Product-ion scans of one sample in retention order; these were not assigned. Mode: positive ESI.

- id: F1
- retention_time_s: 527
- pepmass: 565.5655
MZ;Relative
117.0938;14
135.1223;6
140.0677;6
141.0910;7
158.9632;9
175.1295;12
184.8823;7
192.1291;11
215.1473;8
227.0806;7
235.2043;7
270.2784;8
281.2976;42
282.2797;100
283.2793;13
299.3086;26
300.3176;13
309.3323;44
309.9024;7
310.3086;96
311.2828;9
311.3132;27
327.3378;24
328.3457;8
331.2177;12
362.8882;8
362.9247;16
384.3541;7
399.8605;10
428.8742;7
432.9470;7
442.7953;11
517.8577;7
562.3344;24
563.3766;29
565.5734;86

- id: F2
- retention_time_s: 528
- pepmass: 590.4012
MZ;Relative
81.0334;8
115.0777;4
117.0910;17
184.8881;4
186.0999;4
186.1230;9
195.9742;4
215.1480;5
228.8187;4
244.1639;6
247.8308;7
273.1825;4
313.1937;4
587.5485;86
588.3976;5
588.5537;46
590.4019;100

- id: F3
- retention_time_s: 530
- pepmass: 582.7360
MZ;Relative
82.0373;16
87.0455;35
97.1005;23
115.0734;17
117.0932;100
143.1063;17
175.1330;62
177.1230;17
184.8903;49
186.1273;66
200.1247;35
211.1710;19
228.8233;23
233.1763;23
260.8706;19
263.2451;16
267.1814;17
283.0992;16
303.9525;15
337.1020;19
366.0053;17
367.2702;17
389.2632;29
438.2897;19
446.7194;16
468.7126;14
494.9134;20
496.0837;15
503.3178;17
505.3320;27
525.8608;21
545.3751;16
580.3906;23

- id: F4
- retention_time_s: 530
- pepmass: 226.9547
MZ;Relative
90.9788;100
91.9679;6
92.9824;6
142.0517;8
143.9605;5
158.0742;8
158.9629;44
169.0324;6
182.8931;8
183.0818;8

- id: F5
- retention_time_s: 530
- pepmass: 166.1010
MZ;Relative
124.0870;96
125.0676;5
125.0841;9
148.0889;7
151.0141;5
166.0977;100

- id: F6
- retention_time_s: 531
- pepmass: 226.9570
MZ;Relative
82.9442;5
90.9770;100
91.9813;9
107.9677;6
108.9868;7
117.9817;4
139.9854;6
140.9830;5
146.0060;8
158.9424;5
158.9643;22
168.0372;5
184.9842;15

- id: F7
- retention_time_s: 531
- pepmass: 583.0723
MZ;Relative
81.0247;36
88.0491;40
99.0806;90
108.0769;45
115.0753;38
117.0908;92
123.0493;36
157.1225;52
175.1342;65
184.8931;36
186.1239;100
195.9659;45
200.1301;48
215.1439;45
216.9239;35
228.8119;44
233.1762;79
234.1763;63
264.2402;46
269.1342;38
280.2632;43
281.1817;35
299.3015;36
301.2970;34
311.2186;42
323.2014;38
331.2238;36
331.9472;44
331.9815;36
408.3076;44
467.9171;36
553.3745;39
580.0710;33

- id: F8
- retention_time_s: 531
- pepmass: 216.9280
MZ;Relative
80.9472;100
90.9777;61
135.0688;31
148.0738;32
152.0849;36
161.1031;22
163.0669;32
189.1342;26
192.9682;27
200.0760;23
200.1174;31
201.1118;27
215.1296;58

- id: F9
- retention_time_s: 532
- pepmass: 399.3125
MZ;Relative
80.9481;6
82.9445;5
90.9760;7
99.0741;7
123.0420;6
137.0590;4
173.9920;6
179.0297;5
182.8899;6
184.8914;24
199.0700;8
208.9124;6
226.8980;5
226.9394;6
230.9000;6
260.1646;7
266.8979;4
284.7996;5
285.8137;7
386.3705;6
397.1161;7
397.1790;4
399.3092;100

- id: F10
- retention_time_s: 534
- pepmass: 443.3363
MZ;Relative
88.0464;13
107.0586;6
107.9690;12
123.0426;5
139.0798;11
148.9398;6
163.1490;8
175.1078;8
179.0715;10
183.0648;6
195.9776;10
204.9861;7
205.0759;8
206.8938;9
208.8861;5
216.9159;6
247.0631;6
258.9966;8
259.0267;8
269.1383;5
295.2976;5
301.0579;8
303.1185;6
315.1044;8
318.9911;6
327.0458;5
379.0323;9
396.1445;7
399.2414;13
399.7766;8
400.9636;6
427.3352;7
439.9787;5
441.1597;9
441.2130;16
443.3353;100

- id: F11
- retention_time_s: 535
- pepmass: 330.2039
MZ;Relative
90.9743;32
92.0549;33
105.0339;38
128.9427;26
148.0220;55
149.0610;100
158.9647;28
160.1237;45
183.0023;33
183.0654;32
186.0737;39
190.9815;50
195.9833;24
206.0591;36
207.1227;68
219.0919;28
240.2712;39
255.0969;24
255.1177;22
257.1511;24
260.2008;26
283.1522;71
310.9915;22
328.1962;49
330.1994;30

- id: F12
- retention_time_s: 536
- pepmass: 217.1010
MZ;Relative
80.9476;23
90.9774;8
133.0586;4
134.0442;4
134.0630;5
176.0635;4
202.1129;8
215.1553;4
217.1032;100

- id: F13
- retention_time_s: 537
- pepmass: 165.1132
MZ;Relative
84.0435;6
107.0604;7
124.0870;100
125.0760;9
125.0984;4
148.0879;34
165.1106;62

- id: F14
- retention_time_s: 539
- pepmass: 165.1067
MZ;Relative
107.0611;10
116.1223;6
124.0875;100
125.0663;4
125.0814;6
148.0865;11

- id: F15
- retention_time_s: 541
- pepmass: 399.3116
MZ;Relative
90.9753;4
97.1038;4
104.0078;4
107.9644;4
117.0908;4
125.0260;4
148.0097;3
168.9851;4
182.9010;5
183.8869;4
184.8906;11
185.8884;6
191.0020;4
203.1498;6
207.1309;4
219.0021;4
244.0237;3
244.9131;3
268.2984;6
280.1888;3
284.8151;11
327.1989;4
329.1996;4
329.2384;9
332.8272;3
339.0994;5
356.2039;3
381.3127;5
397.2505;3
399.3058;100

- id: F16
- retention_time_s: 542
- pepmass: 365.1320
MZ;Relative
90.9767;54
125.0161;27
145.0869;24
151.0099;32
158.9675;29
163.0748;20
182.9016;39
184.8913;100
197.1091;32
226.9519;41
227.9532;18
230.0333;30
231.0464;19
248.9690;18
250.8952;19
252.8786;29
265.0174;20
285.0464;27
295.9077;28
320.8733;19
343.9067;26
363.1798;18

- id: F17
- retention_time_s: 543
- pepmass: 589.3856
MZ;Relative
587.4528;5
587.5508;100

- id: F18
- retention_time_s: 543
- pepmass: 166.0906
MZ;Relative
107.0607;10
124.0872;100
125.0684;11
125.0849;13
148.0893;13

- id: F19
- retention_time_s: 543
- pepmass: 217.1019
MZ;Relative
80.9479;6
82.9442;4
90.9771;7
109.0741;3
149.0871;4
176.0917;3
190.1069;3
190.1601;4
217.1053;100

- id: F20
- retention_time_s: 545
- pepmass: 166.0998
MZ;Relative
84.0423;3
107.0596;7
124.0869;80
125.0696;4
125.0853;8
148.0889;9
166.0980;100

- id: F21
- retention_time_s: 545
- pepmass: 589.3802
MZ;Relative
184.8929;6
195.9704;5
587.5510;100
589.3876;12

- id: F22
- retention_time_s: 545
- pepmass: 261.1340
MZ;Relative
90.9764;21
126.0241;10
178.1278;7
179.1231;4
233.1151;5
241.2657;5
244.1170;7
261.1328;100

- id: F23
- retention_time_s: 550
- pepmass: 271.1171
MZ;Relative
81.0691;24
121.0760;17
124.0862;15
148.0844;26
168.0404;15
171.0751;17
187.0977;19
212.1678;15
230.1402;100
231.0853;12
231.1340;35
232.1833;12
271.1171;67

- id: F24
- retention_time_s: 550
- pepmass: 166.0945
MZ;Relative
84.0445;3
124.0863;60
125.0744;5
148.0873;7
166.0976;100

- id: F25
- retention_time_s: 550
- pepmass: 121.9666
MZ;Relative
82.0649;9
83.0585;13
121.9652;100

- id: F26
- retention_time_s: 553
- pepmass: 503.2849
MZ;Relative
167.0355;7
168.0412;11
169.0363;8
170.0286;10
176.9715;5
184.9021;7
191.0045;6
195.9738;7
206.8968;6
213.1489;6
216.9219;7
219.0978;6
235.0049;6
252.8789;6
254.0191;8
264.2654;7
267.0119;6
269.0031;7
283.1131;6
299.0034;6
302.0069;7
320.8622;10
321.9243;6
326.0385;6
353.1922;7
368.9921;6
378.3350;6
388.8628;7
397.0060;6
399.1971;7
434.8046;6
457.2639;6
501.2169;8
501.3307;24
501.3814;25
503.2890;100

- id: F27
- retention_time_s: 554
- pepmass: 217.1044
MZ;Relative
80.9479;25
90.9809;5
131.0556;4
158.9495;5
178.0656;5
184.0983;3
217.1066;100

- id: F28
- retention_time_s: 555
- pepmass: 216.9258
MZ;Relative
80.9478;100
82.9443;52
90.9744;71
117.0471;17
134.0741;16
142.0108;17
159.0656;17
162.0901;11
173.0935;13
175.1086;16
188.1193;20
215.1339;13

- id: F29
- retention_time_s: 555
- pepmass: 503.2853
MZ;Relative
90.9765;11
140.0711;9
148.0049;8
168.0775;11
184.8889;16
218.9259;6
252.8729;13
264.8597;13
279.1188;5
301.0051;9
310.8257;6
320.8633;5
321.2179;6
323.6758;6
336.9880;7
366.1373;11
370.9990;6
389.8637;5
400.9142;7
405.1011;7
411.2839;7
431.9786;9
436.9541;6
437.0567;7
456.8509;5
457.2474;11
457.2816;8
458.2925;12
483.3553;12
496.8566;7
500.2466;7
500.3370;9
501.2685;5
501.3197;24
501.3746;21
503.2847;100

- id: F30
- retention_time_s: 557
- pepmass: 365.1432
MZ;Relative
82.9431;5
90.9747;8
97.0776;7
99.1148;4
123.0379;6
133.0843;4
158.9635;36
162.9886;5
164.0893;6
177.0915;5
178.0938;5
182.9083;4
184.8867;16
185.8886;5
213.0128;4
226.9493;22
230.9083;5
252.8786;10
256.1396;5
297.1426;5
301.0390;6
305.1744;7
320.8593;3
322.0695;3
347.1080;3
363.1525;4
363.2229;6
363.3076;4
365.1383;100

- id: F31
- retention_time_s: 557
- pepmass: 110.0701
MZ;Relative
106.0151;20
110.0706;100

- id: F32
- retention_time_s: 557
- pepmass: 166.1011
MZ;Relative
84.0440;3
124.0879;75
125.0851;4
148.0891;11
166.0978;100

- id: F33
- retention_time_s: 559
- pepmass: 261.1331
MZ;Relative
80.9451;7
87.9770;8
90.9799;14
108.0797;6
126.0259;7
148.0125;8
151.9877;5
182.2034;13
204.1037;8
217.1139;9
218.1059;12
219.1252;8
225.0308;8
259.1606;9
261.1294;100

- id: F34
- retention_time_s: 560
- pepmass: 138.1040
MZ;Relative
78.0330;4
95.0575;3
121.0850;3
123.0760;4
138.1030;100

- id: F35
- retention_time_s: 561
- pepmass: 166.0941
MZ;Relative
84.0432;5
85.0384;4
124.0870;100
125.0811;14
148.0866;4

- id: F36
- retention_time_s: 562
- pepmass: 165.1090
MZ;Relative
83.0602;10
107.0602;4
124.0873;100
125.0844;11
148.0878;8
149.0835;4

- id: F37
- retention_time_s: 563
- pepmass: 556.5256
MZ;Relative
87.0451;38
158.9646;13
161.0827;11
191.0143;11
205.0835;10
226.9477;15
242.2956;11
252.2700;11
255.1264;10
264.2699;44
265.2642;10
282.2805;18
300.2945;19
352.7988;20
352.8975;26
354.9127;10
416.9888;10
421.8417;11
441.9200;12
486.9649;12
515.3297;11
518.4974;13
521.5121;15
536.5016;42
537.4937;13
538.5219;64
539.5527;15
553.2610;19
553.3570;40
553.8519;29
554.2892;10
554.3249;10
554.3693;45
554.4252;31
554.8770;12
556.5227;100

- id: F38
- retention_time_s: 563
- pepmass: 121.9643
MZ;Relative
81.0412;9
82.0580;15
83.0615;11
95.0605;12
121.9669;100

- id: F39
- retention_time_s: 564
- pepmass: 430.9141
MZ;Relative
90.9760;25
123.0371;10
147.0116;8
148.0114;6
158.9461;7
158.9676;16
162.9965;8
167.1065;5
170.0390;6
171.0015;6
203.0410;6
208.9081;7
216.9198;7
226.8882;6
226.9544;100
242.8449;5
247.1204;7
252.8735;6
255.0568;7
263.0265;8
295.1122;10
295.8884;6
296.2603;8
296.3338;8
297.1350;11
305.6863;12
325.8393;6
362.9235;11
370.1765;7
370.2875;12
374.1169;8
419.0583;7
428.3427;10
428.9085;5
429.1792;10
429.2870;39

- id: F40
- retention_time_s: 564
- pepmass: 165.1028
MZ;Relative
109.0434;4
124.0612;7
124.0867;100
125.0735;6
148.0854;21

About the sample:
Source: Homo sapiens
Acquired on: impact
Study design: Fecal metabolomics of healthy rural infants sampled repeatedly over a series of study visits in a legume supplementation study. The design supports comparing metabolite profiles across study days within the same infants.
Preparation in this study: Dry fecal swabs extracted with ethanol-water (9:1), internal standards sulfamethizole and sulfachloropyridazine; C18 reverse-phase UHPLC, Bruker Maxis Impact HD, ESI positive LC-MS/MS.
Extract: ethanol-water (9:1)
Time: day 18
Material: feces
Clinical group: healthy
Method: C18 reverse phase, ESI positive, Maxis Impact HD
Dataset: Malawi Legume Study
Keywords: Stool, metabolomics
